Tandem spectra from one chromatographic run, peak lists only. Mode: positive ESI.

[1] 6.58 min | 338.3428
83.0851 41
85.1005 63
111.0806 100
111.1184 57
121.1038 52
125.0953 49
127.1146 42
135.1159 41
142.1217 41
149.1306 48
165.0892 48
167.1419 45
198.1839 52
218.8724 42
238.2188 51
259.0308 59
266.2515 48
296.3373 45
297.1445 38
297.3333 48
311.1183 41
338.3443 63

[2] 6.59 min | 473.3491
90.9792 5
128.9507 6
147.0798 7
174.9500 5
184.8881 5
200.9503 16
215.1102 4
252.1572 4
274.0655 4
294.9208 7
307.1982 6
339.1946 5
430.0598 5
473.3445 100

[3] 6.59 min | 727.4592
90.9766 9
128.9505 10
140.0654 19
190.9265 9
252.8696 15
293.0466 12
320.8654 9
332.8193 8
338.8467 12
378.2444 11
388.8502 10
390.7706 9
412.3030 9
431.1693 9
437.2024 11
438.2049 9
532.9672 9
542.4841 8
613.8770 9
723.4823 8
725.4545 10
727.4601 100

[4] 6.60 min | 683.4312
120.0912 5
150.9403 5
184.0983 4
226.9446 4
249.8820 4
272.8663 3
302.8492 4
302.9054 4
310.9195 4
346.2422 3
378.2644 4
462.8848 6
477.2288 4
506.9691 4
532.0268 3
556.8611 4
677.4103 5
679.4824 5
680.3072 3
680.4554 6
680.9739 4
683.4355 100

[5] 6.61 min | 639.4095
90.9785 6
140.0170 7
174.9491 7
184.0769 7
186.8892 5
206.1266 7
211.0337 5
232.9171 7
238.9345 7
247.0591 6
252.8831 8
254.8991 11
264.9275 11
359.8367 6
365.1663 7
418.7271 6
507.1939 6
553.0092 7
593.3066 8
637.1499 5
637.5364 7
639.4078 100

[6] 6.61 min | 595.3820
89.0612 6
121.0272 7
122.0321 8
128.9581 7
158.9648 7
165.0150 6
199.0938 5
200.9533 37
214.1133 7
226.9492 6
227.9577 5
290.9642 6
320.8513 10
333.9017 9
346.8055 7
361.2812 7
413.0838 7
414.7826 7
509.2815 9
535.1775 5
592.4022 6
595.3864 100

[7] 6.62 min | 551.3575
158.9653 5
163.0300 5
215.0873 4
226.9536 5
236.9056 6
280.8952 4
285.0953 5
344.8672 6
345.2231 8
462.8195 3
481.3216 3
481.4208 3
551.3602 100

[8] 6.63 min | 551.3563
127.0360 9
129.0150 7
158.9633 8
200.9540 6
206.0899 6
227.0521 7
230.9267 4
236.9064 5
260.8937 5
271.1572 5
272.7558 6
280.8897 11
322.8045 8
345.2296 14
346.2486 8
350.8354 7
419.1785 6
455.9767 5
465.2323 4
516.2911 9
548.4874 14
551.3562 100

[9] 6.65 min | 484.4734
83.0875 30
90.9771 48
123.1158 24
142.9576 25
178.9102 36
184.8872 47
200.9514 20
202.1309 20
224.8790 27
228.2308 47
232.9234 24
246.8421 19
260.8505 19
283.2654 100
284.2640 39
284.2873 22
310.1599 21
312.3014 31
348.1641 21
412.2496 20
426.2215 31
484.4677 63

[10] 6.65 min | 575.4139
90.9759 6
174.9582 15
212.9142 9
237.0897 5
238.9046 5
300.8724 6
346.7857 7
349.9892 7
369.1201 5
390.8003 6
407.2095 4
464.7584 4
509.2094 6
510.7655 6
519.3882 8
572.5029 4
573.1055 5
573.3848 18
573.5728 5
575.4127 100

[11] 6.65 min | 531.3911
90.9766 13
120.9891 6
132.9878 7
165.0845 10
200.9516 10
256.9011 7
259.2003 7
298.8115 5
306.9796 5
346.7887 5
378.1372 6
394.1709 5
394.8846 10
402.2529 5
416.0221 6
425.2566 6
470.0528 7
476.9927 6
498.2890 5
513.3549 7
529.3747 15
531.3841 100

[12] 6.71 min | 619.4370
158.9670 5
165.0044 5
226.9559 5
289.9439 8
290.9270 7
309.9622 8
331.9554 14
388.1987 5
393.9733 13
413.9799 7
415.9717 11
455.9863 12
457.9815 8
475.9979 11
476.9942 5
477.9900 30
478.9897 6
539.9394 5
540.0046 63
541.0098 11
558.0154 22
619.4404 100

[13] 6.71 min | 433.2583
90.9761 100
92.9789 8
130.9312 9
158.0189 11
158.9647 68
159.9656 5
174.9710 12
184.8873 24
185.8883 8
195.9877 11
226.9469 47
227.9559 10
263.0626 9
282.9860 7
307.2408 8
373.2316 8
385.2260 9
389.2489 6
393.2884 6
397.9949 7
430.3362 17
433.2551 40

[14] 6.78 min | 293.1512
90.9771 100
108.9844 5
158.9663 40
164.9330 8
199.1195 10
207.1346 9
237.1067 10
290.2145 9

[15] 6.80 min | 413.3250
119.0859 8
184.8865 5
245.9216 6
292.2917 9
297.8229 4
341.2347 5
355.2568 9
363.1907 6
413.3266 100

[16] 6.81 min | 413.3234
83.0616 4
83.0864 5
151.0872 5
176.0205 5
261.1817 5
309.8062 4
397.2929 5
410.3856 4
413.3228 100

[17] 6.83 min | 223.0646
81.0689 12
85.0294 12
91.0556 9
96.9319 7
97.9388 9
130.9410 7
138.9699 10
139.0046 12
155.9743 9
159.9483 7
167.0210 11
167.9936 12
171.0116 5
190.9999 29
192.0030 14
200.9317 8
207.0359 100
208.0333 12
209.0254 15
210.0109 21

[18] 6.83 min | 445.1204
82.9416 5
116.9872 6
147.0632 5
152.9215 6
158.9658 5
167.0547 21
173.0191 5
174.1380 5
225.0389 5
238.9110 8
239.0919 7
260.8560 4
261.1294 4
262.8582 4
325.9893 5
355.1766 6
358.3068 5
359.0241 9
361.0349 5
377.2480 5
430.1981 5
443.3349 100

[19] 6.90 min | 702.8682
90.9771 13
158.9632 19
184.0771 13
226.9088 5
226.9524 100
227.9501 5
230.9608 3
294.9412 6
320.0514 3
336.9383 4
362.9233 19
430.9189 15
431.9151 4
498.8263 5

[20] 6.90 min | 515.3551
80.9487 16
90.9770 33
128.9551 18
155.1045 11
158.9621 13
184.8907 25
221.1117 10
228.2324 42
242.8491 8
256.2617 8
259.1271 10
283.2634 17
313.2975 9
343.2266 9
377.2514 8
459.2094 9
511.9978 10
512.5024 13
513.4080 8
513.5075 9
515.3565 100

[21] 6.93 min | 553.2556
158.9632 10
193.0885 6
197.9363 8
251.1777 6
261.1100 7
281.9007 5
312.3181 7
325.1601 6
347.2592 6
352.8053 7
372.9442 6
376.3193 12
419.2448 11
441.1752 7
463.2617 8
477.3083 5
550.6230 13
551.2678 5
551.3085 5
551.3484 15
551.6216 10
553.2555 100

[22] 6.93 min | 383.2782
153.0179 5
177.0130 6
184.0729 7
184.8900 6
186.9830 6
190.9286 6
222.1866 7
247.9352 9
249.1622 5
283.0031 5
317.1943 5
325.1599 5
344.2783 4
383.2765 100

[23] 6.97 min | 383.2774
80.9458 6
90.9755 7
106.9659 7
126.0932 7
135.9732 7
154.9651 7
185.8972 10
195.0984 8
201.1254 7
202.0962 7
209.1144 10
238.1155 7
248.9427 5
259.1523 6
269.0819 7
307.2285 6
338.3410 4
383.2762 100

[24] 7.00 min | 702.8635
90.9774 13
158.9649 16
184.0748 4
226.9521 100
227.9548 5
294.9371 7
362.9273 18
430.9109 4

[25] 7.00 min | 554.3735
80.9486 17
90.9788 48
123.0386 11
151.1460 10
158.9634 19
200.9516 19
216.9261 71
224.1365 12
226.9510 59
236.9098 10
280.8583 9
283.2677 12
284.8207 10
294.9411 10
311.2914 56
373.2250 10
416.9689 11
485.1343 11
551.3146 15
551.6309 28
552.3744 10
554.3710 100

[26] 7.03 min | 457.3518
122.1068 3
132.9859 3
151.0254 3
178.9797 2
182.8958 2
184.8886 15
185.8723 3
189.0439 3
206.0025 3
222.9755 3
252.8803 8
253.1019 3
321.2290 2
321.8626 3
323.0117 2
353.2674 3
384.1708 2
390.1391 2
401.2822 3
455.2827 3
455.3642 4
457.3510 100

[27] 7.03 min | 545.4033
90.9755 9
128.9484 10
132.9899 17
204.9842 11
216.9231 18
226.8758 32
248.8886 9
252.8797 12
254.8763 9
258.2816 14
263.1644 9
270.9818 9
274.8608 9
294.8571 14
298.3570 9
330.2391 11
339.1421 9
345.2422 9
369.2159 10
543.3907 33
543.8253 10
545.3973 100

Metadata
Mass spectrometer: maXis
Study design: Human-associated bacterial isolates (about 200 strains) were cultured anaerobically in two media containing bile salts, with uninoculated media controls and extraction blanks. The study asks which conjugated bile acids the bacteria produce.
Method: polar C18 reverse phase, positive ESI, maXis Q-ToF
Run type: blank
Study: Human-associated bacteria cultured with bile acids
